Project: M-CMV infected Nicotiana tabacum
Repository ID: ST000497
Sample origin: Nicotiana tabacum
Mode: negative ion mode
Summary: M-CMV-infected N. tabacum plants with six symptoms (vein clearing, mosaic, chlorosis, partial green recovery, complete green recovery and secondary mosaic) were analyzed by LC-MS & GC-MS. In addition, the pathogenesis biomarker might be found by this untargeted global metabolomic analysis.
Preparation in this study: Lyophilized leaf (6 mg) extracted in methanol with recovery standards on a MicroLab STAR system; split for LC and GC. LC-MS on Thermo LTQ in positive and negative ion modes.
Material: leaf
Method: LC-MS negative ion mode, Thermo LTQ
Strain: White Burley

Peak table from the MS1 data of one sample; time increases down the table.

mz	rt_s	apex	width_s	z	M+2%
285.2	41	1.1e4	3	-	-
403.0	41	1.0e4	3	-	-
407.9	41	6.9e3	2	-	-
166.1	41	6.8e3	10	-	-
377.2	41	6.5e3	3	-	-
366.1	41	1.3e5	2	1	7
359.0	41	5.4e4	2	1	-
404.1	41	4.1e4	3	1	15
119.0	41	2.7e4	13	-	-
225.0	41	2.6e4	3	-	-
341.1	41	1.4e4	4	-	-
388.0	41	1.2e4	3	-	-
122.1	41	1.1e4	5	-	-
395.0	41	1.1e4	1	-	-
371.0	41	1.1e4	3	-	-
401.8	41	1.0e4	2	-	-
358.3	41	8.8e3	3	-	-
428.0	41	7.2e3	1	-	-
426.2	41	7.0e3	3	-	-
434.8	41	6.7e3	6	-	-
179.1	42	8.2e5	3	1	2
215.0	42	1.5e5	3	1	-
133.0	42	9.5e4	7	-	-
217.1	42	4.4e4	3	1	-
123.2	42	3.5e4	9	-	-
396.9	42	2.2e4	3	1	-
143.1	42	1.7e4	3	-	-
226.0	42	1.4e4	4	-	-
396.1	42	9.5e3	3	-	-
117.1	42	8.6e3	10	-	-
389.1	42	7.5e3	3	-	-
380.9	42	7.1e3	4	-	-
427.0	42	6.2e3	3	-	-
278.9	42	3.4e4	4	-	-
151.1	42	1.1e4	4	-	-
88.1	42	9.7e3	7	-	-
207.0	42	7.6e3	3	-	-
243.1	42	6.2e3	4	-	-
419.0	42	6.1e3	4	-	-
89.1	42	4.4e4	12	1	-
87.0	42	3.6e4	3	-	-
207.9	42	1.4e4	3	-	-
147.0	42	1.3e4	19	-	-
121.0	42	1.0e4	36	-	-
364.2	43	1.4e4	2	-	-
218.9	43	1.0e4	12	-	-
134.1	43	7.5e3	9	-	-
378.9	43	7.4e3	3	-	-
128.1	43	6.5e3	2	-	-
160.9	43	1.2e5	8	-	-
260.8	43	2.5e4	7	-	-
129.0	43	1.1e4	13	-	-
154.1	43	9.4e3	2	-	-
135.0	44	6.5e4	3	-	-
91.0	44	3.2e4	4	-	-
103.0	44	1.1e4	5	-	-
355.1	44	1.0e4	3	-	-
189.1	44	1.0e4	3	-	-
298.9	44	9.1e3	4	1	-
114.0	45	4.6e4	2	-	-
415.2	45	1.0e5	2	1	6
453.1	45	2.8e4	2	1	11
260.1	45	1.2e4	4	-	-
437.2	45	1.1e4	3	1	-
259.0	45	8.5e3	2	-	-
253.1	46	4.2e4	2	1	-
284.1	47	9.9e3	3	-	-
158.1	47	7.9e3	3	-	-
222.7	48	4.4e4	22	-	-
188.1	48	2.2e4	3	-	-
173.0	49	1.4e4	2	-	-
341.1	49	2.9e4	2	1	-
116.1	52	3.3e4	3	-	-
311.0	53	1.2e4	2	1	-
174.0	53	9.2e3	2	-	-
329.1	57	1.7e4	2	1	5
395.1	62	1.3e4	2	1	8
197.0	62	1.5e4	2	1	-
151.0	64	3.6e5	2	1	5
208.9	64	1.6e4	2	1	21
312.6	64	1.2e4	2	1	10
268.8	64	1.0e4	2	1	-
343.0	64	8.6e3	2	1	27
279.0	67	6.7e3	2	-	-
218.0	71	1.6e5	2	1	6
246.9	71	3.3e4	2	1	-
309.1	71	9.0e3	2	1	-
168.0	72	4.6e4	2	1	-
180.0	72	1.5e4	5	1	-
150.0	74	1.1e4	4	-	-
187.1	75	1.4e4	2	-	-
242.1	75	1.0e4	3	1	-
244.0	77	4.7e4	2	1	7
297.0	77	8.0e3	2	1	-
88.4	79	7.2e3	2	-	-
500.3	80	1.0e4	2	1	6
328.9	81	2.9e4	2	1	3
142.1	81	6.1e3	2	-	-
345.1	82	9.2e3	2	1	-
243.0	82	2.8e5	2	1	2
315.1	82	1.7e5	2	1	3
559.0	82	2.5e4	2	1	5
487.0	82	1.7e4	3	-	-
304.8	82	1.4e4	2	-	-
111.0	82	7.1e3	3	-	-
342.7	82	6.6e3	2	-	-
279.0	83	1.7e4	2	1	-
306.0	83	1.7e4	2	1	12
377.0	83	1.3e4	2	1	-
281.1	83	7.4e3	2	1	-
133.0	83	6.6e5	2	1	-
191.0	83	7.2e3	3	-	-
130.1	84	7.5e4	2	1	-
341.1	85	1.4e4	1	1	-
218.1	86	8.5e4	1	1	2
236.9	86	2.1e4	2	1	-
315.1	86	1.7e4	2	1	-
293.1	87	1.1e4	2	1	-
242.9	88	7.7e4	2	1	7
216.0	88	6.9e3	1	-	-
166.0	89	7.5e3	3	-	-
301.3	89	1.1e4	2	1	6
249.9	89	8.8e3	2	-	-
285.2	91	7.9e3	2	1	-
515.3	92	1.1e4	2	1	6
285.1	94	2.4e4	2	1	2
385.1	94	5.2e4	1	1	4
138.0	95	1.1e4	2	-	-
282.1	95	1.5e4	2	-	-
299.1	96	9.0e4	2	1	3
250.8	96	1.0e4	2	1	-
207.0	96	8.7e3	2	1	-
134.0	96	2.2e5	2	1	-
197.1	96	1.5e4	2	1	-
293.2	97	1.2e4	2	1	-
353.1	97	1.1e4	3	1	-
260.9	97	9.9e3	2	1	26
232.0	98	8.9e3	2	-	-
373.1	98	6.7e3	1	1	-
446.3	100	8.7e3	2	1	-
293.1	100	2.2e4	2	1	-
309.0	101	1.1e4	2	1	-
473.4	101	8.0e3	2	1	7
136.0	103	9.7e3	3	-	-
330.1	103	3.2e4	1	1	3
372.2	106	1.0e4	2	-	-
385.1	106	1.0e4	1	1	-
251.1	108	2.0e4	1	1	-
343.2	108	1.1e4	2	1	-
307.2	109	1.3e4	2	1	5
355.0	113	2.8e4	1	1	4
172.1	115	1.7e5	2	1	1
171.1	115	9.0e4	2	-	-
170.1	115	5.4e4	2	-	-
169.1	115	2.0e4	2	-	-
164.0	117	1.9e5	2	1	-
337.1	117	1.2e5	1	1	3
398.7	117	1.9e4	1	1	4
353.1	118	9.9e3	2	1	-
327.2	119	8.0e3	1	1	18
739.2	121	1.0e4	3	1	-
241.1	122	6.1e3	2	1	-
449.3	125	9.9e3	2	1	5
132.2	126	7.7e3	13	-	-
367.1	130	2.2e4	3	1	8
349.2	130	1.3e4	2	-	-
417.0	130	2.3e5	1	1	5
664.4	130	1.1e4	2	1	11
439.3	130	8.6e3	2	-	-
415.3	130	7.4e3	2	-	-
455.3	130	6.0e3	2	1	18
208.1	130	1.4e6	2	1	2
207.1	130	1.2e5	2	-	-
648.4	130	7.5e3	3	1	29
203.0	132	9.6e4	2	1	-
351.2	137	1.1e4	2	1	-
337.2	139	2.1e4	2	1	-
398.8	139	6.3e3	1	1	-
307.2	141	8.8e3	2	1	-
279.1	141	8.6e3	2	1	-
349.2	142	1.4e4	2	1	-
368.0	144	7.6e3	1	1	-
299.1	145	2.2e4	2	1	3
337.1	146	8.2e4	2	1	3
421.1	148	2.6e4	1	1	9
515.0	149	1.7e4	2	1	-
92.2	150	1.0e4	27	-	-
351.2	150	7.3e4	2	1	4
349.1	150	8.0e3	2	-	-
352.8	152	8.0e4	1	1	-
191.0	152	5.7e4	2	1	-
521.1	152	7.4e3	2	1	12
344.3	154	6.0e3	2	1	-
367.2	154	9.2e3	2	-	-
467.2	155	1.8e4	2	1	10
126.1	155	3.1e4	2	1	-
125.1	155	6.9e3	2	-	-
371.2	159	2.7e4	2	1	4
190.9	160	2.4e4	2	1	-
354.7	160	2.2e4	2	1	5
